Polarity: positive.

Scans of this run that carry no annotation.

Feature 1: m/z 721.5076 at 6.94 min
(718.5609 1)
(721.5073 100)

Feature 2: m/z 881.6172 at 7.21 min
(167.1011 1)
(413.2164 1)
(468.3786 1)
(587.2343 1)
(823.5994 1)
(877.5898 1)
(877.6785 2)
(878.6682 1)
(879.5909 2)
(881.6176 100)

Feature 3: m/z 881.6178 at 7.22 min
(89.0577 1)
(877.5906 1)
(877.6589 2)
(878.5363 1)
(878.5740 1)
(878.6788 1)
(879.6019 2)
(881.6182 100)

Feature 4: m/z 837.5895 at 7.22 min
(184.0750 1)
(833.4798 1)
(833.6367 1)
(834.4835 1)
(834.5495 1)
(834.6344 1)
(835.4653 1)
(835.5748 5)
(837.5898 100)

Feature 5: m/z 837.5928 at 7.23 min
(89.0596 1)
(133.0866 1)
(184.0750 1)
(833.5596 1)
(833.6408 2)
(834.0173 1)
(834.4691 1)
(834.5350 1)
(834.6357 1)
(835.4956 1)
(835.5780 3)
(837.5909 100)

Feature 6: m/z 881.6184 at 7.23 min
(89.0606 1)
(823.5911 1)
(877.5796 1)
(877.6584 2)
(878.5781 1)
(878.6718 1)
(879.5910 2)
(879.6486 1)
(881.6182 100)

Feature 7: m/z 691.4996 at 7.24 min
(133.0858 1)
(688.5424 1)
(689.4840 3)
(691.4966 100)

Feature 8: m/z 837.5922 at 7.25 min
(89.0610 1)
(184.0688 1)
(833.5595 1)
(833.6345 1)
(834.5521 1)
(834.6349 1)
(835.5686 2)
(837.5905 100)

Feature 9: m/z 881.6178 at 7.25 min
(877.5183 1)
(877.5891 1)
(877.6672 2)
(878.5878 1)
(878.6728 1)
(879.5223 1)
(879.5931 2)
(881.6172 100)

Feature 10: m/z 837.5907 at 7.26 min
(133.0852 1)
(184.0691 1)
(295.2260 1)
(297.1606 1)
(779.5618 1)
(833.5298 1)
(833.6347 3)
(834.0359 1)
(834.5291 1)
(834.6462 1)
(835.5684 2)
(837.5909 100)

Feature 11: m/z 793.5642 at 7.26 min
(283.2577 1)
(735.5296 1)
(789.4399 1)
(789.5212 3)
(789.6021 1)
(790.0106 1)
(790.5270 1)
(791.5543 3)
(793.5652 100)

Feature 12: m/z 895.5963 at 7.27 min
(89.0681 1)
(107.0834 1)
(126.0376 1)
(129.0942 1)
(135.1157 1)
(184.0748 2)
(185.0801 1)
(211.0659 1)
(258.1209 1)
(270.3158 2)
(283.2578 3)
(284.2675 1)
(285.2679 1)
(319.2460 1)
(323.2305 1)
(362.2210 1)
(418.6840 1)
(419.2159 1)
(499.1764 1)
(521.2247 1)
(613.4190 1)
(624.5069 1)
(673.4528 1)
(737.4991 1)
(837.5978 2)
(860.5371 1)
(881.6015 1)
(891.5860 3)
(891.6396 4)
(891.7045 2)
(892.5278 1)
(892.6335 4)
(893.0820 1)
(893.5058 1)
(893.6147 11)
(895.6011 100)

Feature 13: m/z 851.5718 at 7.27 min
(184.0695 1)
(283.2609 1)
(284.2666 1)
(285.2622 1)
(595.3251 1)
(847.5681 1)
(847.6182 2)
(848.5421 3)
(848.6195 2)
(849.0417 1)
(849.5480 3)
(849.5845 3)
(851.5717 100)

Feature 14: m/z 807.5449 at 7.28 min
(133.0854 1)
(184.0740 2)
(283.2626 2)
(284.2669 2)
(551.2979 1)
(803.4725 1)
(803.6000 2)
(803.9922 1)
(804.5152 1)
(805.0190 1)
(805.5618 2)
(806.0287 1)
(807.5446 100)

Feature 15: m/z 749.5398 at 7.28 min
(89.0581 1)
(131.1062 1)
(133.0850 1)
(153.0889 1)
(197.1367 1)
(283.2692 1)
(704.4943 1)
(745.4881 2)
(745.5734 1)
(745.9767 5)
(746.4892 3)
(746.5909 1)
(746.9770 3)
(747.2875 1)
(747.5201 4)
(747.5894 1)
(749.5368 100)

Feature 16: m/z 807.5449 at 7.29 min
(184.0736 1)
(283.2609 1)
(284.2633 1)
(551.3038 1)
(803.6000 2)
(804.5153 3)
(804.5898 2)
(805.0122 2)
(805.5118 2)
(805.5652 3)
(805.8292 1)
(807.5463 100)

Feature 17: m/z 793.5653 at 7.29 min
(117.0902 1)
(177.1111 1)
(735.5250 1)
(789.5095 2)
(789.6215 1)
(790.0258 1)
(790.5150 1)
(790.5765 1)
(790.6183 1)
(791.5069 2)
(791.5436 3)
(791.6335 1)
(793.5652 100)

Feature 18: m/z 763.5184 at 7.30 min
(89.0600 1)
(283.2637 1)
(284.2631 1)
(507.2790 1)
(759.5549 1)
(760.4946 1)
(760.5760 1)
(761.5387 2)
(761.9944 1)
(763.5188 100)

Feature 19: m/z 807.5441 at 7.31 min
(114.0689 1)
(133.0901 1)
(134.0929 1)
(139.0769 1)
(161.1189 1)
(167.1035 1)
(184.0724 5)
(269.1830 1)
(283.2625 2)
(284.2703 2)
(285.2787 1)
(311.2898 1)
(353.2195 1)
(390.1374 1)
(552.3114 1)
(572.3222 1)
(617.3662 1)
(641.4087 1)
(691.4749 1)
(692.2894 1)
(695.3877 1)
(736.9066 1)
(749.5814 1)
(750.5405 1)
(789.5510 1)
(796.6364 1)
(803.4515 1)
(803.5381 2)
(803.5898 3)
(804.0294 1)
(804.4993 5)
(804.5610 2)
(805.0215 2)
(805.5535 7)
(805.8461 1)
(807.5469 100)

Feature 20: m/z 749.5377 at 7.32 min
(89.0572 1)
(311.2985 1)
(692.5014 1)
(745.4814 1)
(745.9812 2)
(746.4222 1)
(746.4848 2)
(746.5925 1)
(746.9831 1)
(747.1224 1)
(747.5217 3)
(748.0303 1)
(749.5384 100)

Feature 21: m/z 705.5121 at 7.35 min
(89.0608 1)
(133.0848 1)
(188.1024 1)
(232.1365 1)
(311.2923 2)
(311.3374 1)
(701.9514 4)
(702.4651 2)
(703.4415 2)
(703.4939 3)
(705.5126 100)

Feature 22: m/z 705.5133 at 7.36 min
(89.0591 1)
(133.0866 1)
(177.1071 1)
(188.0976 1)
(267.2690 1)
(284.2804 1)
(298.1697 1)
(311.2963 2)
(312.2971 1)
(701.4530 1)
(701.9568 3)
(702.4590 1)
(702.7510 1)
(702.9542 1)
(703.1074 1)
(703.4492 2)
(703.4936 3)
(703.7812 1)
(705.5126 100)

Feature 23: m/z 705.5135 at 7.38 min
(89.0590 2)
(133.0862 2)
(177.1150 1)
(184.0744 1)
(311.2941 5)
(312.2964 1)
(377.2112 1)
(397.2328 1)
(409.2860 1)
(701.9615 3)
(702.4596 2)
(702.7122 1)
(702.9512 1)
(703.1094 3)
(703.3295 1)
(703.4493 5)
(703.7781 2)
(705.5134 100)

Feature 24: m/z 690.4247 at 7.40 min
(89.0604 11)
(133.0831 4)
(166.0905 3)
(177.1107 5)
(184.0737 4)
(188.1069 4)
(221.1399 3)
(254.1430 6)
(311.2957 37)
(312.2970 15)
(343.2460 3)
(485.3176 3)
(683.0739 5)
(686.4448 8)
(686.9542 20)
(687.4531 16)
(687.9576 3)
(688.0803 4)
(688.4331 34)
(688.5266 3)
(688.7708 26)
(690.4232 100)

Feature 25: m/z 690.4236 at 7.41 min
(89.0603 10)
(99.1190 4)
(117.0910 5)
(123.0816 4)
(133.0869 9)
(164.1160 3)
(166.0892 11)
(184.0718 3)
(227.1276 7)
(250.7942 3)
(276.1563 4)
(282.0546 4)
(309.2194 3)
(311.2941 31)
(312.2986 8)
(365.7556 4)
(387.2709 5)
(463.2568 4)
(586.0398 3)
(672.4333 3)
(675.7485 4)
(683.0995 4)
(683.4200 4)
(686.4515 7)
(686.9532 28)
(687.4542 31)
(687.9597 9)
(688.4429 22)
(688.7631 14)
(688.9169 4)
(690.4229 100)

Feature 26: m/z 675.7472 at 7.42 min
(89.0596 10)
(111.1152 5)
(133.0875 3)
(177.1102 11)
(210.1152 5)
(221.1378 5)
(245.1293 5)
(254.1431 4)
(283.2556 3)
(309.1673 4)
(311.2949 46)
(312.3052 4)
(447.9628 3)
(651.3912 3)
(661.0692 8)
(668.7316 4)
(672.0984 3)
(672.4382 14)
(672.4928 5)
(672.5358 3)
(672.9370 12)
(673.4852 28)
(673.7640 11)
(674.0953 16)
(675.7466 100)

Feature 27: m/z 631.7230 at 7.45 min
(80.0542 2)
(89.0603 11)
(117.0909 4)
(133.0876 11)
(144.0775 3)
(166.0892 5)
(177.1136 5)
(188.1019 5)
(199.0930 2)
(215.1452 4)
(232.1297 2)
(233.1720 2)
(311.2952 42)
(312.2968 11)
(333.1798 3)
(343.2485 3)
(365.2594 2)
(387.2657 3)
(535.3129 2)
(624.0632 2)
(628.4109 13)
(628.9091 10)
(629.3784 5)
(629.4286 6)
(629.4551 7)
(629.7327 16)
(630.0648 9)
(631.7198 100)

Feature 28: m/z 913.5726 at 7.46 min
(89.0603 2)
(133.0855 2)
(144.0767 1)
(161.1147 1)
(177.1128 1)
(311.2940 18)
(312.2933 6)
(313.2938 2)
(329.3082 1)
(377.2145 2)
(903.5719 1)
(909.6363 6)
(910.3517 1)
(910.6544 6)
(911.0909 22)
(911.2458 1)
(911.5927 19)
(913.5709 100)

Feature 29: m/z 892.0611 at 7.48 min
(133.0850 2)
(177.1105 2)
(311.2948 18)
(312.2978 5)
(888.6111 1)
(889.0817 22)
(889.5806 21)
(890.0844 10)
(892.0601 100)

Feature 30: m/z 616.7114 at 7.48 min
(89.0602 9)
(113.1351 3)
(133.0855 3)
(177.1123 4)
(188.1014 3)
(212.9147 3)
(225.9318 4)
(227.9215 4)
(232.1332 5)
(245.9356 4)
(247.9319 4)
(248.9176 5)
(274.9268 3)
(289.9452 4)
(311.2936 36)
(312.2953 9)
(331.9508 6)
(377.2095 3)
(393.9713 5)
(413.9761 3)
(427.3564 7)
(455.9904 5)
(475.9963 8)
(477.9905 6)
(540.0020 17)
(558.0222 6)
(613.4092 29)
(613.9001 26)
(614.4225 14)
(614.9138 3)
(615.0592 8)
(616.7108 100)

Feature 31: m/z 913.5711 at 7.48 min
(89.0620 1)
(133.0869 2)
(139.1221 1)
(157.1469 1)
(177.1143 1)
(196.1818 1)
(199.0908 1)
(221.1415 2)
(233.2066 1)
(267.2562 1)
(285.2819 1)
(311.2936 16)
(312.2972 6)
(321.1150 1)
(367.2168 1)
(377.2218 2)
(413.2492 1)
(443.3210 1)
(463.2531 2)
(481.2691 1)
(491.3255 1)
(619.4496 1)
(695.4716 1)
(880.5637 2)
(881.0683 2)
(881.5848 2)
(882.0515 1)
(893.7084 1)
(905.9844 1)
(909.1024 1)
(909.6461 13)
(910.6497 9)
(911.0924 14)
(911.4879 1)
(911.5959 18)
(913.5720 100)

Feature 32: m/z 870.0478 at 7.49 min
(89.0582 2)
(133.0858 4)
(177.1128 2)
(311.2939 25)
(312.2959 6)
(858.5661 1)
(859.0696 1)
(865.6151 2)
(866.6238 2)
(867.0669 25)
(867.5701 21)
(868.0745 15)
(870.0469 100)

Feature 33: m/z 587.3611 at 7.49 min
(89.0601 8)
(133.0851 9)
(144.0764 4)
(166.0916 5)
(175.0949 2)
(177.1131 4)
(188.1060 3)
(210.1164 5)
(221.1315 3)
(231.1224 2)
(232.1288 5)
(254.1433 2)
(309.2766 3)
(311.2933 38)
(312.2963 8)
(321.2336 2)
(365.2617 3)
(457.2798 2)
(580.0348 5)
(580.7307 2)
(584.3845 10)
(584.8900 7)
(585.3926 6)
(585.4275 8)
(585.7034 5)
(587.3605 100)

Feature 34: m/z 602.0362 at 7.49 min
(85.1005 2)
(89.0606 9)
(133.0862 6)
(144.0771 5)
(188.1030 5)
(232.1306 4)
(254.1425 3)
(311.2946 45)
(312.3002 5)
(377.2167 4)
(387.2792 4)
(409.2916 3)
(594.7123 5)
(598.3971 16)
(598.8994 20)
(599.4023 19)
(599.8996 7)
(600.0278 4)
(600.3863 9)
(600.4482 3)
(602.0347 100)

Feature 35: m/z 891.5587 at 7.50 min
(87.0448 1)
(89.0611 2)
(117.0948 1)
(133.0875 3)
(177.1122 1)
(254.1426 1)
(265.1643 1)
(311.2931 23)
(312.2959 6)
(343.3195 1)
(377.2143 2)
(421.2271 1)
(455.3482 1)
(602.0616 1)
(749.4232 1)
(848.0416 1)
(858.5333 2)
(859.5867 1)
(880.5670 1)
(887.6109 2)
(888.6135 2)
(889.0807 16)
(889.4538 1)
(889.5784 18)
(891.5591 100)

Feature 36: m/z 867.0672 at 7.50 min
(87.0477 5)
(89.0586 14)
(133.0848 18)
(311.2951 100)
(312.2954 33)
(377.2160 5)
(837.0266 4)
(863.5931 10)
(864.5919 8)
(865.0944 11)
(867.0645 52)

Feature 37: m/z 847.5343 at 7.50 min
(89.0590 2)
(133.0844 2)
(177.1109 2)
(221.1395 2)
(265.1623 1)
(311.2948 20)
(312.2982 4)
(836.5520 1)
(837.0507 1)
(843.5630 1)
(845.0536 19)
(845.5556 21)
(847.5316 100)

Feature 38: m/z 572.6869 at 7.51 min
(80.0550 2)
(83.0851 3)
(89.0611 12)
(133.0864 8)
(151.1487 3)
(155.0959 2)
(166.0884 7)
(177.1111 6)
(188.1017 4)
(232.1328 3)
(311.2929 46)
(312.2975 9)
(421.2401 3)
(551.3051 3)
(569.3154 4)
(569.3793 40)
(569.8792 34)
(570.3909 21)
(570.6851 7)
(570.8816 5)
(571.0251 8)
(572.6868 100)

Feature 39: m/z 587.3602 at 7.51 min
(89.0611 7)
(127.1466 3)
(133.0853 9)
(144.0771 7)
(166.0892 4)
(177.1117 6)
(210.1180 3)
(245.1402 2)
(267.2643 3)
(276.1571 3)
(285.2798 3)
(309.2787 10)
(311.2943 30)
(312.2986 6)
(377.2117 2)
(421.2397 2)
(558.0096 4)
(584.3783 7)
(584.8761 5)
(585.3550 6)
(585.4324 13)
(585.7014 10)
(587.3596 100)

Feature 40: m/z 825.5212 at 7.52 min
(89.0590 2)
(133.0858 2)
(177.1131 2)
(221.1393 2)
(311.2951 24)
(312.2962 6)
(821.5831 3)
(822.5532 2)
(823.0412 22)
(823.5422 26)
(825.5188 100)
